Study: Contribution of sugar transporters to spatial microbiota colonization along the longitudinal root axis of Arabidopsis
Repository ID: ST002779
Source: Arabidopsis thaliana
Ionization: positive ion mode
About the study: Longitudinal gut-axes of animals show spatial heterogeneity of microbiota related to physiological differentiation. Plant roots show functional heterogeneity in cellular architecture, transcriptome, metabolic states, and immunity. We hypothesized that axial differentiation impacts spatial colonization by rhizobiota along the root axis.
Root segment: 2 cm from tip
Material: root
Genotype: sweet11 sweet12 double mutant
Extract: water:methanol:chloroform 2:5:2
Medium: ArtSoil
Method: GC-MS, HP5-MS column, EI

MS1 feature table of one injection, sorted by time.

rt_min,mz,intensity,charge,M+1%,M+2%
14.29,191.0,3.1e3,-,-,-
14.29,116.0,2.7e3,-,-,-
14.29,189.0,2.5e3,-,-,-
14.29,218.0,2.0e3,-,-,-
14.29,172.1,1.9e3,-,-,-
14.29,200.0,1.8e3,-,-,-
14.29,261.0,1.4e3,-,-,-
14.29,217.1,6.8e3,-,-,-
14.29,103.0,5.5e3,-,-,-
14.29,246.1,4.0e3,-,-,-
14.29,89.0,3.8e3,-,-,-
14.29,204.0,3.1e3,-,-,-
14.29,205.0,3.0e3,-,-,-
14.29,101.0,2.6e3,-,-,-
14.29,361.1,2.4e3,1,35,28
14.29,247.0,2.0e3,-,-,-
14.29,215.0,1.5e3,-,-,-
14.29,176.0,1.5e3,-,-,-
14.29,104.0,1.5e3,-,-,-
14.29,156.0,1.4e3,-,-,-
14.30,219.0,1.6e3,-,-,-
14.33,275.0,1.7e3,-,-,-
14.33,160.0,1.7e3,-,-,-
14.34,308.2,5.9e3,1,27,-
14.37,174.0,2.0e3,-,-,-
14.39,355.0,2.9e3,-,-,-
14.39,208.0,2.8e3,-,-,-
14.39,205.0,2.1e3,-,-,-
14.39,370.1,1.9e3,-,-,-
14.39,401.0,1.6e3,1,36,-
14.39,295.1,1.0e4,-,-,-
14.39,281.0,9.9e3,1,27,17
14.39,369.1,4.5e3,-,-,-
14.39,296.0,4.1e3,-,-,-
14.39,297.0,2.2e3,1,26,-
14.39,266.9,1.9e3,-,-,-
14.39,209.0,1.8e3,1,22,-
14.39,335.1,1.7e3,-,-,-
14.39,242.0,3.5e3,-,-,-
14.39,341.0,2.3e3,1,36,-
14.39,243.0,1.8e3,-,-,-
14.43,156.0,2.3e3,-,-,-
14.44,327.0,3.6e3,-,-,-
14.44,405.1,2.4e3,1,39,27
14.44,328.0,1.4e3,-,-,-
14.44,228.1,3.2e3,-,-,-
14.44,213.0,1.7e3,-,-,-
14.47,143.0,1.9e3,-,-,-
14.47,169.0,3.3e3,-,-,-
14.48,110.0,1.1e4,1,8,-
14.48,204.1,1.1e4,-,-,-
14.48,361.2,1.1e4,1,36,19
14.48,191.1,1.0e4,1,19,11
14.48,129.0,7.6e3,-,-,-
14.48,218.1,7.4e3,-,-,-
14.48,205.0,3.5e3,-,-,-
14.48,243.1,3.4e3,-,-,-
14.48,219.1,3.3e3,-,-,-
14.48,319.1,3.2e3,1,27,21
14.48,215.1,2.5e3,-,-,-
14.48,271.1,2.2e3,-,-,-
14.48,241.0,2.0e3,-,-,-
14.48,203.0,2.0e3,-,-,-
14.48,345.1,1.7e3,1,33,-
14.48,305.1,1.5e3,-,-,-
14.48,229.0,1.5e3,-,-,-
14.48,331.1,5.6e3,-,-,-
14.48,332.1,2.2e3,-,-,-
14.48,333.1,1.4e3,-,-,-
14.50,157.0,2.6e3,-,-,-
14.53,117.0,6.2e3,-,-,-
14.53,89.0,3.3e3,-,-,-
14.53,133.0,8.7e3,-,-,-
14.53,189.1,7.1e3,-,-,-
14.53,364.2,5.5e3,1,39,25
14.53,204.1,4.4e3,-,-,-
14.53,172.1,4.1e3,-,-,-
14.53,263.0,3.0e3,1,21,26
14.53,201.0,2.8e3,-,-,-
14.53,231.1,2.3e3,-,-,-
14.53,291.1,2.2e3,-,-,-
14.53,190.0,2.1e3,-,-,-
14.53,262.0,1.6e3,-,-,-
14.53,175.0,1.4e3,-,-,-
14.54,277.1,9.0e3,-,-,-
14.54,205.1,6.9e3,1,23,-
14.54,173.0,3.4e3,-,-,-
14.54,84.0,2.0e3,-,-,-
14.54,202.0,1.9e3,-,-,-
14.54,279.1,1.6e3,1,20,-
14.54,203.0,1.4e3,-,-,-
14.54,335.1,3.6e3,1,32,19
14.54,278.1,3.0e3,-,-,-
14.58,293.1,1.8e3,-,-,-
14.59,275.1,7.0e3,1,31,-
14.59,219.1,6.5e3,-,-,-
14.59,247.1,5.3e3,-,-,-
14.59,305.1,5.2e3,1,32,-
14.59,292.1,5.1e3,-,-,-
14.59,361.1,1.5e3,1,24,-
14.59,129.0,4.9e3,-,-,-
14.59,221.0,3.3e3,-,-,-
14.59,220.0,2.5e3,-,-,-
14.59,365.1,2.2e3,-,-,-
14.59,248.0,1.6e3,-,-,-
14.59,196.9,1.4e3,-,-,-
14.59,190.1,6.3e3,-,-,-
14.59,204.1,6.0e3,-,-,-
14.59,132.0,4.7e3,-,-,-
14.59,259.1,3.5e3,-,-,-
14.59,159.0,3.3e3,-,-,-
14.59,143.0,2.9e3,-,-,-
14.59,203.0,2.9e3,-,-,-
14.59,102.0,2.7e3,-,-,-
14.59,335.1,2.5e3,-,-,-
14.59,231.1,2.5e3,-,-,-
14.59,186.0,2.3e3,-,-,-
14.59,86.0,2.2e3,-,-,-
14.59,229.0,1.9e3,-,-,-
14.59,435.2,1.6e3,-,-,-
14.59,142.0,1.5e3,-,-,-
14.59,155.0,1.4e3,-,-,-
14.60,173.1,9.7e3,-,-,-
14.60,133.0,8.5e3,-,-,-
14.60,356.1,8.0e3,-,-,-
14.60,245.1,7.5e3,-,-,-
14.60,330.2,6.8e3,-,-,-
14.60,130.0,6.6e3,-,-,-
14.60,117.0,6.4e3,-,-,-
14.60,258.1,6.0e3,-,-,-
14.60,191.0,5.7e3,-,-,-
14.60,174.0,5.6e3,-,-,-
14.60,157.0,5.4e3,-,-,-
14.60,72.1,5.3e3,-,-,-
14.60,262.1,5.1e3,-,-,-
14.60,317.1,5.0e3,-,-,-
14.60,358.1,4.6e3,-,-,-
14.60,116.0,4.6e3,-,-,-
14.60,101.0,4.3e3,-,-,-
14.60,99.0,4.3e3,-,-,-
14.60,84.0,3.1e3,-,-,-
14.60,158.0,2.9e3,-,-,-
14.60,319.1,2.9e3,-,-,-
14.60,260.0,2.6e3,-,-,-
14.60,246.1,2.5e3,-,-,-
14.60,215.0,2.5e3,-,-,-
14.60,135.0,2.3e3,-,-,-
14.60,315.1,2.2e3,-,-,-
14.60,216.0,2.0e3,-,-,-
14.60,329.1,1.9e3,-,-,-
14.60,230.0,1.7e3,-,-,-
14.60,289.0,1.6e3,-,-,-
14.60,314.1,1.6e3,-,-,-
14.60,85.0,1.4e3,-,-,-
14.60,199.0,1.4e3,-,-,-
14.60,171.0,1.3e4,-,-,-
14.60,316.1,1.2e4,-,-,-
14.60,146.1,1.0e4,-,-,-
14.60,357.1,9.4e3,-,-,-
14.60,172.0,6.4e3,-,-,-
14.60,202.0,5.2e3,-,-,-
14.60,115.0,3.2e3,-,-,-
14.60,288.1,2.5e3,-,-,-
14.60,175.0,2.3e3,-,-,-
14.60,359.1,2.3e3,1,36,-
14.60,303.0,2.2e3,-,-,-
14.60,70.0,2.0e3,-,-,-
14.60,257.0,1.7e3,-,-,-
14.60,200.0,1.5e3,-,-,-
14.60,269.0,1.4e3,-,-,-
14.60,141.0,1.4e3,-,-,-
14.60,263.1,3.3e3,1,25,-
14.60,89.0,3.2e3,-,-,-
14.60,242.1,2.6e3,-,-,-
14.60,318.1,2.2e3,-,-,-
14.60,302.1,1.7e3,-,-,-
14.61,114.0,2.8e3,-,-,-
14.61,291.1,1.4e3,-,-,-
14.61,277.1,7.7e3,1,32,16
14.61,162.9,1.5e3,-,-,-
14.62,364.2,5.1e3,-,-,-
14.64,518.3,1.1e4,1,54,29
14.64,403.1,2.0e3,-,-,-
14.65,428.2,6.9e3,1,44,28
14.65,503.2,2.2e3,1,50,-
14.65,319.1,3.6e3,-,-,-
14.65,320.1,1.4e3,-,-,-
14.68,191.1,1.0e4,1,23,-
14.69,379.2,3.8e3,1,39,18
14.75,61.0,2.3e3,-,-,-
14.75,360.1,1.7e3,-,-,-
14.75,101.0,1.2e4,-,-,-
14.75,172.1,9.1e3,-,-,-
14.75,175.0,8.6e3,-,-,-
14.75,186.1,8.4e3,-,-,-
14.75,275.1,8.2e3,-,-,-
14.75,83.0,7.8e3,-,-,-
14.75,332.1,6.9e3,-,-,-
14.75,142.0,6.8e3,-,-,-
14.75,115.0,6.8e3,-,-,-
14.75,116.1,6.5e3,-,-,-
14.75,245.1,6.4e3,-,-,-
14.75,279.1,5.8e3,1,31,-
14.75,132.1,5.3e3,-,-,-
14.75,265.1,5.0e3,1,31,23
14.75,235.1,4.5e3,-,-,-
14.75,169.0,4.5e3,-,-,-
14.75,345.1,3.8e3,-,-,-
14.75,113.0,3.7e3,-,-,-
14.75,144.0,3.5e3,-,-,-
14.75,304.1,3.5e3,-,-,-
14.75,242.0,3.4e3,-,-,-
14.75,228.1,3.3e3,-,-,-
14.75,66.0,3.3e3,-,-,-
14.75,187.0,3.3e3,-,-,-
14.75,88.0,3.2e3,-,-,-
14.75,87.0,3.1e3,-,-,-
14.75,99.0,3.0e3,-,-,-
14.75,336.1,2.9e3,1,30,15
14.75,334.1,2.7e3,-,-,-
14.75,86.0,2.6e3,-,-,-
14.75,84.0,2.5e3,-,-,-
14.75,155.0,2.4e3,-,-,-
14.75,67.0,2.4e3,-,-,-
14.75,70.0,2.3e3,-,-,-
14.75,176.0,2.0e3,-,-,-
14.75,196.0,2.0e3,-,-,-
14.75,359.1,2.0e3,-,-,-
14.75,112.0,1.6e3,-,-,-
14.75,422.2,1.6e3,-,-,-
14.75,420.1,1.5e3,-,-,-
14.75,110.0,1.4e3,-,-,-
14.75,185.0,1.4e3,-,-,-
14.75,232.1,1.3e4,-,-,-
14.75,100.0,1.3e4,-,-,-
14.75,177.1,1.3e4,1,20,11
14.75,300.1,1.2e4,1,28,-
14.75,244.1,1.2e4,-,-,-
14.75,278.1,1.1e4,-,-,-
14.75,246.1,1.1e4,-,-,-
14.75,269.1,1.1e4,-,-,-
14.75,203.1,1.1e4,-,-,-
14.75,376.2,9.9e3,1,39,16
14.75,145.0,9.0e3,-,-,-
14.75,343.1,9.0e3,-,-,-
14.75,102.0,8.9e3,-,-,-
14.75,210.1,8.8e3,1,21,16
14.75,173.1,8.7e3,-,-,-
14.75,114.0,8.6e3,-,-,-
14.75,276.1,7.2e3,-,-,-
14.75,215.1,7.1e3,-,-,-
14.75,128.1,6.8e3,-,-,-
14.75,344.1,6.7e3,-,-,-
14.75,243.1,6.7e3,-,-,-
14.75,202.1,6.7e3,-,-,-
14.75,466.2,6.6e3,1,44,21
14.75,464.2,6.3e3,1,40,-
14.75,366.2,6.3e3,1,36,10
14.75,247.1,6.0e3,-,-,-
14.75,302.1,5.9e3,-,-,-
14.75,256.1,5.2e3,-,-,-
14.75,333.1,5.0e3,-,-,-
14.75,268.1,4.9e3,-,-,-
14.75,270.1,4.5e3,-,-,-
14.75,358.1,4.4e3,-,-,-
14.75,82.0,3.7e3,-,-,-
14.75,260.1,3.3e3,-,-,-
14.75,214.1,3.1e3,-,-,-
14.75,170.1,3.0e3,-,-,-
14.75,188.1,3.0e3,-,-,-
14.75,200.0,3.0e3,-,-,-
14.75,248.1,2.9e3,-,-,-
14.75,448.2,2.8e3,-,-,-
14.75,240.1,2.7e3,-,-,-
14.75,97.0,2.5e3,-,-,-
14.75,85.0,2.5e3,-,-,-
14.75,261.1,2.4e3,-,-,-
14.75,141.0,2.4e3,-,-,-
14.75,168.0,2.4e3,-,-,-
14.75,303.1,2.3e3,-,-,-
14.75,317.1,2.3e3,-,-,-
14.75,342.1,2.2e3,-,-,-
14.75,257.0,2.2e3,-,-,-
14.75,290.1,2.2e3,-,-,-
14.75,346.1,2.0e3,-,-,-
14.75,316.1,2.0e3,-,-,-
14.75,198.0,1.9e3,-,-,-
14.75,328.1,1.9e3,-,-,-
14.75,154.0,1.9e3,-,-,-
14.75,241.0,1.8e3,-,-,-
14.75,449.2,1.8e3,1,46,22
14.75,391.2,1.7e3,-,-,-
14.75,272.0,1.7e3,-,-,-
14.75,111.0,1.4e3,-,-,-
14.75,183.9,1.4e3,-,-,-
14.75,180.0,1.4e3,-,-,-
14.75,254.0,1.4e3,-,-,-
14.75,140.0,1.4e3,-,-,-
14.76,331.1,4.7e3,-,-,-
14.76,174.0,4.4e3,-,-,-
14.76,259.1,3.6e3,-,-,-
14.76,390.2,3.6e3,-,-,-
14.76,330.1,3.3e3,-,-,-
14.76,209.0,2.9e3,-,-,-
14.76,432.2,2.5e3,-,-,-
14.76,151.0,2.4e3,-,-,-
14.76,389.1,2.2e3,-,-,-
14.76,433.2,2.0e3,-,-,-
14.76,152.0,1.8e3,-,-,-
14.76,393.1,1.8e3,1,40,-
14.76,271.0,1.8e3,-,-,-
14.76,71.0,1.8e3,-,-,-
14.76,480.2,1.5e3,1,50,22
14.76,286.0,1.4e3,-,-,-
14.76,554.3,2.3e3,1,47,-
14.80,174.1,3.2e3,-,-,-
14.80,156.0,2.0e3,-,-,-
14.80,317.1,1.8e3,-,-,-
14.80,146.0,1.4e3,-,-,-
14.81,313.2,1.5e3,-,-,-
14.81,188.0,8.4e3,-,-,-
14.81,172.0,1.9e3,-,-,-
14.81,518.3,5.3e3,1,54,-
14.81,428.2,4.0e3,1,44,26
14.81,403.2,2.5e3,1,42,-
14.81,520.3,1.9e3,1,37,-
14.82,243.0,2.0e3,-,-,-
14.82,273.1,1.6e3,-,-,-
14.82,303.1,2.4e3,-,-,-
14.83,204.1,1.2e4,-,-,-
14.83,218.1,5.8e3,-,-,-
14.83,331.1,2.4e3,-,-,-
14.83,219.1,2.3e3,-,-,-
14.83,292.1,1.8e3,-,-,-
14.83,241.0,1.7e3,-,-,-
14.83,271.0,1.4e3,-,-,-
14.83,110.0,6.1e3,-,-,-
14.83,361.1,2.8e3,1,34,-
14.88,299.2,6.5e3,1,31,-
14.88,145.0,2.3e3,-,-,-
14.88,132.0,3.7e3,-,-,-
14.90,190.0,3.3e3,-,-,-
14.90,101.0,2.8e3,-,-,-
14.90,243.0,1.8e3,-,-,-
14.90,232.0,1.5e3,-,-,-
14.91,89.0,7.5e3,-,-,-
14.91,191.0,6.6e3,-,-,-
14.91,305.1,5.1e3,-,-,-
14.91,221.0,3.6e3,1,24,18
14.91,177.0,2.9e3,-,-,-
14.91,143.0,2.7e3,-,-,-
14.91,72.1,2.7e3,-,-,-
14.91,274.0,2.2e3,-,-,-
14.91,376.1,2.1e3,1,38,20
14.91,244.1,1.8e3,-,-,-
14.91,83.0,1.7e3,-,-,-
14.91,242.0,1.5e3,-,-,-
14.91,189.0,1.2e4,-,-,-
14.91,233.1,8.0e3,-,-,-
14.91,307.1,6.8e3,-,-,-
14.91,201.1,6.1e3,-,-,-
14.91,291.1,5.9e3,1,26,30
14.91,277.1,5.6e3,-,-,-
14.91,130.0,4.6e3,-,-,-
14.91,230.1,4.5e3,-,-,-
14.91,235.1,4.2e3,1,21,15
14.91,100.0,3.8e3,-,-,-
14.91,163.0,3.7e3,-,-,-
14.91,231.1,3.2e3,-,-,-
14.91,214.0,2.7e3,-,-,-
14.91,308.1,2.5e3,-,-,-
14.91,234.1,2.4e3,-,-,-
14.91,203.0,2.4e3,-,-,-
14.91,172.0,2.2e3,-,-,-
14.91,202.0,1.9e3,-,-,-
14.91,102.0,1.8e3,-,-,-
14.91,246.0,1.7e3,-,-,-
14.91,337.1,1.7e3,1,35,-
14.91,173.0,1.6e3,-,-,-
14.91,215.0,1.5e3,-,-,-
14.91,247.0,1.4e3,-,-,-
14.91,169.0,1.4e3,-,-,-
14.91,268.1,3.1e3,-,-,-
14.91,306.1,2.8e3,-,-,-
14.91,135.0,2.4e3,-,-,-
14.91,278.1,2.0e3,-,-,-
14.91,186.0,1.9e3,-,-,-
14.91,175.0,1.8e3,-,-,-
14.91,192.0,1.7e3,-,-,-
14.91,245.0,1.4e3,-,-,-
14.91,302.1,1.4e3,-,-,-
14.91,269.0,1.4e3,-,-,-
14.93,146.1,1.5e3,-,-,-
14.97,299.3,1.0e4,1,27,9
14.98,97.0,1.9e3,-,-,-
15.01,244.0,2.8e3,-,-,-
15.01,205.1,3.9e3,-,-,-
15.02,319.1,3.3e3,-,-,-
15.07,374.0,1.6e3,1,36,-
15.08,160.0,1.5e3,-,-,-
